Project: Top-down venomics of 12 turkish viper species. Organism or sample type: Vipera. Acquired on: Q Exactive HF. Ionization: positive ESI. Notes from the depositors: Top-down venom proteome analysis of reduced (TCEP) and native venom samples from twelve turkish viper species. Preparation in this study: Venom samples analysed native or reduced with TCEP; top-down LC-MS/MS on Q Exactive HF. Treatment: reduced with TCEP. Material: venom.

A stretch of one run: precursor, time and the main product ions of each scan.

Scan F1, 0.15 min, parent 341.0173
73.0474 <27>
91.0579 <100>
92.0574 <3>
218.8997 <6>
218.9062 <3>
285.0097 <7>
299.0616 <7>
324.9865 <9>

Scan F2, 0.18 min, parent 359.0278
62.0291 <3>
62.9036 <3>
73.0474 <26>
75.0443 <3>
91.0579 <100>
92.0574 <22>
92.0612 <14>
93.0547 <28>
158.1154 <4>
168.2184 <3>
229.0060 <4>
270.9753 <4>
286.0092 <12>
287.0066 <16>
288.0061 <22>
288.0099 <10>
289.0035 <6>
303.3306 <16>
305.0174 <4>

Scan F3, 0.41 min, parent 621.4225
69.0723 <7>
74.0970 <100>
75.9948 <7>
80.9484 <7>
86.0970 <8>
106.9929 <6>
125.8695 <7>
133.8848 <6>
183.1623 <73>
184.1656 <7>
185.1593 <15>
216.9170 <11>
216.9185 <7>
219.0513 <7>
219.0545 <20>
219.0573 <19>
219.0810 <39>
219.0824 <73>
219.0844 <38>
219.0865 <13>
247.8076 <6>
274.7804 <7>
301.1765 <6>
302.0324 <7>
303.3302 <33>
326.2532 <7>
356.0261 <6>
356.4290 <7>
377.0572 <7>
426.3005 <6>
456.3038 <6>
469.3226 <6>
492.4829 <6>
509.1083 <7>
532.9272 <6>
538.6038 <6>

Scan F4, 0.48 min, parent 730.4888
74.0970 <18>
106.8472 <5>
108.1131 <5>
113.1323 <5>
120.9788 <5>
139.0230 <5>
140.8250 <7>
183.1624 <34>
185.1594 <7>
203.7732 <5>
216.9081 <14>
216.9098 <44>
216.9120 <100>
216.9138 <40>
216.9155 <28>
216.9171 <24>
216.9187 <32>
216.9202 <58>
216.9214 <61>
253.1260 <5>
274.0386 <6>
288.2994 <5>
299.0418 <6>
301.0221 <6>
302.3133 <5>
303.3300 <45>
317.1382 <5>
330.2252 <5>
390.7473 <5>
407.4344 <6>
540.8833 <5>
608.0630 <5>

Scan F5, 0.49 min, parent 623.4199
58.9907 <7>
74.0971 <100>
76.8721 <7>
81.0686 <8>
82.0097 <8>
100.8885 <7>
111.1101 <7>
115.1047 <7>
136.9573 <8>
167.0555 <7>
175.1381 <7>
183.1624 <84>
185.1594 <37>
190.9079 <7>
238.0686 <7>
293.3457 <7>
303.3300 <42>
345.8558 <7>
347.8140 <8>
353.2532 <7>
385.1576 <7>
394.1227 <7>
422.7749 <8>
470.3085 <7>
476.2177 <7>
477.4315 <8>
512.3002 <8>
536.0655 <8>
590.6806 <7>
601.1237 <7>
610.9900 <7>
619.3949 <7>

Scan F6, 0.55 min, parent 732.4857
74.0971 <15>
93.0795 <5>
129.1024 <6>
161.8925 <6>
183.1622 <24>
185.1593 <20>
196.9684 <5>
215.8835 <6>
215.9161 <5>
219.0447 <15>
219.0460 <100>
270.8934 <5>
296.3382 <6>
303.3286 <18>
303.3313 <13>
335.6870 <5>
336.2040 <6>
391.0610 <6>
408.7679 <5>
418.8275 <6>
467.2624 <6>
505.4481 <5>
514.6976 <5>
540.7424 <5>
553.6437 <6>
560.3607 <6>
570.7090 <5>
613.5580 <6>
622.1588 <6>
625.6564 <6>
626.3458 <5>
643.2372 <6>
648.4470 <5>
666.0969 <5>
724.7728 <6>
727.1157 <6>

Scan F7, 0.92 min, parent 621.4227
74.0970 <100>
89.9170 <5>
113.0535 <5>
113.1292 <4>
144.8828 <4>
147.1856 <5>
183.1624 <71>
184.1658 <12>
185.1594 <17>
216.9280 <5>
219.0543 <5>
219.0556 <8>
219.0569 <17>
219.0584 <36>
219.0601 <39>
219.0627 <14>
219.0864 <6>
219.0887 <11>
219.0909 <8>
263.0367 <4>
303.3303 <21>
316.9434 <4>
362.9401 <4>
373.2024 <5>
379.0717 <5>
388.0598 <5>
412.3449 <4>
422.6802 <4>
453.3580 <4>
459.2715 <4>
484.2136 <5>
485.7430 <4>
495.9283 <4>
528.0809 <4>
533.9099 <4>
614.1971 <4>

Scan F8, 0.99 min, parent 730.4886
74.0971 <40>
91.0579 <11>
123.1175 <8>
124.9960 <6>
133.0756 <6>
135.8545 <7>
147.1856 <11>
158.9570 <6>
183.1624 <71>
185.1594 <9>
219.0491 <17>
219.0508 <100>
219.0535 <13>
219.0789 <8>
219.0802 <12>
219.0824 <17>
219.0847 <11>
247.2657 <7>
255.0215 <6>
267.0761 <7>
298.1792 <7>
303.3293 <31>
345.9294 <7>
371.6613 <7>
381.1044 <7>
402.0605 <6>
462.6512 <6>
463.1217 <7>
479.6997 <6>
515.5897 <7>
546.2928 <6>
569.3160 <7>
587.6763 <6>
662.9566 <7>
728.6991 <6>

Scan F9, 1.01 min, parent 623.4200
51.9251 <7>
55.9690 <6>
74.0971 <100>
120.1328 <7>
140.0038 <7>
143.9528 <7>
147.1856 <9>
183.1624 <69>
184.1657 <9>
185.1594 <40>
194.9569 <6>
209.7646 <7>
219.0602 <22>
219.0614 <57>
219.0630 <74>
219.0655 <29>
225.2343 <8>
253.3071 <7>
281.9008 <6>
303.3293 <37>
331.1475 <7>
380.7847 <7>
398.3302 <8>
413.0959 <7>
425.1186 <7>
467.3716 <6>
494.0002 <7>
506.7798 <7>
520.9385 <7>
528.1649 <7>
531.2952 <7>
538.1188 <7>
539.2938 <7>
589.9474 <6>
605.3156 <7>
611.8199 <6>

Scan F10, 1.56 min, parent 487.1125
110.0716 <6>
161.0363 <4>
177.0312 <7>
201.0312 <3>
219.0418 <30>
233.0574 <11>
237.0523 <14>
251.0679 <100>
252.0713 <8>

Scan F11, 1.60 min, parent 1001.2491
217.2117 <13>
217.2138 <3>
217.2461 <5>
217.2473 <7>
217.2486 <5>
233.0572 <3>
249.0523 <3>
251.0679 <100>
252.0712 <8>
267.0627 <4>
303.3301 <5>
342.9639 <13>
360.9744 <12>
542.9769 <6>
587.0377 <4>

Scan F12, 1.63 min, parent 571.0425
233.0574 <5>
249.0523 <5>
250.9767 <3>
251.0679 <74>
252.0713 <5>
286.9992 <3>
303.3304 <4>
304.9872 <8>
305.0098 <55>
306.0131 <3>
308.9821 <4>
320.9821 <20>
323.0203 <100>
324.0237 <5>
338.9927 <24>
346.0363 <4>
497.0060 <10>
499.0215 <4>
553.0549 <10>

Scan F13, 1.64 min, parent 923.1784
161.0363 <3>
177.0312 <4>
233.0574 <5>
249.0523 <4>
251.0679 <100>
252.0713 <10>
267.0628 <5>
281.0785 <77>
282.0818 <6>
303.3300 <11>
481.0916 <3>

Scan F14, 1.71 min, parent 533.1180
217.0724 <7>
217.0807 <4>
217.0820 <3>
231.0417 <6>
249.0522 <100>
250.0556 <10>
267.0627 <38>
268.0661 <4>

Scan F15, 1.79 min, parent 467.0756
74.0970 <6>
154.9192 <5>
159.0206 <5>
177.0311 <4>
180.9348 <3>
187.9168 <3>
188.9247 <9>
193.9790 <19>
200.9610 <5>
203.9998 <4>
205.9274 <4>
211.9895 <3>
213.0311 <5>
219.9583 <3>
219.9946 <4>
231.0417 <12>
237.9688 <19>
247.9895 <58>
249.0522 <100>
250.0051 <4>
250.0556 <7>
253.9637 <41>
255.9793 <7>
267.0627 <8>
271.9742 <4>
275.0487 <3>
275.9844 <5>
292.0627 <23>
293.0591 <98>
293.9948 <48>
294.0624 <7>
310.0734 <4>
311.0696 <19>
378.0160 <4>
403.9953 <7>
422.0058 <7>

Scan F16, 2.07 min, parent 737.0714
161.0362 <4>
177.0311 <6>
233.0573 <11>
251.0678 <100>
252.0712 <11>
509.0240 <3>

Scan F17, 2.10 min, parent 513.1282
159.0206 <4>
161.0363 <6>
177.0312 <10>
217.2695 <4>
217.2758 <3>
233.0574 <25>
251.0679 <11>
262.0839 <3>
263.0680 <8>
281.0786 <3>
335.0889 <100>
336.0923 <9>
513.1287 <10>

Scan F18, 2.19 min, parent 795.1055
161.0363 <12>
177.0311 <4>
187.0029 <5>
187.0519 <6>
215.0468 <6>
219.0706 <20>
219.0722 <61>
233.0574 <39>
249.0981 <4>
251.0679 <83>
252.0712 <9>
303.3304 <17>
312.9951 <21>
331.0054 <13>
348.9949 <8>
367.0057 <21>
385.0160 <12>
403.0339 <5>
409.0079 <5>
437.0027 <12>
447.0238 <17>
452.9977 <6>
455.0135 <25>
465.0340 <6>
471.0083 <13>
481.0291 <11>
491.0132 <9>
509.0241 <78>
510.0275 <12>
526.0383 <7>
527.0346 <100>
528.0333 <5>
528.0381 <9>
536.0704 <5>
545.0450 <23>
792.0667 <5>

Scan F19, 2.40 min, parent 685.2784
70.0658 <100>
87.0558 <6>
133.0609 <10>
188.0666 <3>
199.1078 <23>
212.0665 <4>
213.0506 <5>
227.1026 <46>
229.0931 <6>
230.0772 <14>
230.1136 <4>
231.0975 <4>
245.1132 <13>
247.1037 <18>
251.0680 <3>
264.1342 <3>
292.1290 <7>
296.1240 <5>
303.3288 <5>
310.1396 <5>
313.1505 <5>
323.1349 <5>
327.1661 <8>
328.1501 <7>
341.1091 <5>
341.1455 <27>
342.1295 <11>
359.0282 <5>
411.1511 <4>
438.1617 <5>
439.1458 <5>
455.1883 <3>
456.1724 <15>
473.1990 <14>

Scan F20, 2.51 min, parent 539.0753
129.1024 <8>
216.9938 <15>
235.0043 <26>
289.0147 <100>
290.0181 <6>
307.0253 <85>
308.0287 <5>
330.0413 <5>

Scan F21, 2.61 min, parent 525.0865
161.0363 <5>
177.0312 <4>
233.0573 <17>
251.0678 <100>
252.0712 <8>
257.0153 <5>
275.0259 <3>
291.0478 <5>
292.0486 <6>
292.0511 <5>
293.0453 <7>
329.0364 <8>
347.0470 <11>
435.0548 <5>
451.0496 <3>
489.0654 <5>
507.0760 <7>

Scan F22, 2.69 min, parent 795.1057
161.0363 <15>
177.0312 <11>
215.0468 <9>
216.9893 <51>
216.9914 <32>
216.9931 <16>
216.9947 <13>
216.9963 <17>
216.9979 <24>
216.9992 <34>
217.0004 <24>
233.0573 <57>
251.0679 <100>
294.9847 <6>
303.3298 <23>
312.9950 <22>
331.0056 <23>
348.9951 <6>
367.0056 <30>
385.0160 <8>
398.9871 <7>
409.0080 <9>
437.0031 <11>
447.0236 <28>
452.9977 <6>
455.0132 <31>
456.0166 <6>
465.0341 <21>
471.0086 <12>
491.0133 <8>
499.0398 <8>
509.0241 <86>
510.0279 <15>
527.0347 <83>
528.0391 <12>
545.0453 <18>

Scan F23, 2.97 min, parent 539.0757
216.9938 <16>
235.0043 <30>
289.0147 <100>
290.0182 <10>
307.0253 <86>
308.0287 <10>
330.0414 <5>

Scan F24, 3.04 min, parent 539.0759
216.9938 <14>
235.0043 <28>
289.0148 <100>
290.0181 <6>
307.0253 <89>
308.0287 <6>
330.0414 <5>

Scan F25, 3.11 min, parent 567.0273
70.0658 <5>
187.0520 <4>
244.9926 <6>
249.0522 <3>
251.0679 <24>
316.9664 <47>
317.0136 <100>
317.9698 <3>
318.0170 <7>
333.9808 <6>
334.9770 <57>
335.9802 <4>
344.9977 <7>
372.9924 <4>
388.9874 <11>
436.9641 <13>
464.9954 <17>
476.9955 <8>
492.9903 <26>
493.9938 <4>
521.0218 <13>
531.0059 <6>
549.0166 <7>

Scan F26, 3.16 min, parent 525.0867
161.0362 <5>
177.0312 <5>
233.0574 <18>
251.0678 <100>
252.0712 <6>
257.0153 <6>
275.0259 <3>
291.0477 <6>
292.0486 <5>
292.0511 <4>
293.0453 <7>
329.0364 <6>
347.0470 <12>
435.0548 <5>
451.0497 <4>
489.0654 <3>
507.0760 <7>

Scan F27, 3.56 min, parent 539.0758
216.9939 <15>
235.0043 <27>
289.0148 <100>
290.0182 <7>
307.0254 <84>
308.0288 <6>
330.0414 <5>

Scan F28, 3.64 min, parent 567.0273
70.0658 <12>
116.0709 <4>
175.1192 <4>
187.0520 <3>
213.1235 <19>
218.9487 <4>
218.9508 <7>
218.9541 <5>
218.9553 <5>
244.9927 <8>
251.0680 <10>
303.3299 <3>
315.9704 <3>
316.9666 <34>
317.0138 <100>
318.0172 <7>
334.9771 <42>
344.9979 <4>
365.1603 <3>
388.9875 <7>
436.9642 <10>
449.0007 <3>
464.9955 <15>
476.9955 <8>
492.9905 <23>
521.0218 <9>
531.0061 <4>
549.0165 <9>

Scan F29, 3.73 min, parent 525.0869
161.0363 <5>
177.0312 <3>
233.0574 <16>
251.0680 <100>
252.0713 <7>
257.0154 <4>
291.0479 <6>
292.0487 <6>
292.0512 <5>
293.0454 <9>
329.0366 <6>
347.0471 <11>
435.0550 <4>
451.0499 <3>
489.0657 <3>
507.0763 <7>

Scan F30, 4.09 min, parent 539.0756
216.9937 <16>
217.0812 <6>
235.0043 <30>
289.0147 <100>
290.0180 <11>
307.0252 <96>
308.0286 <8>
330.0412 <7>
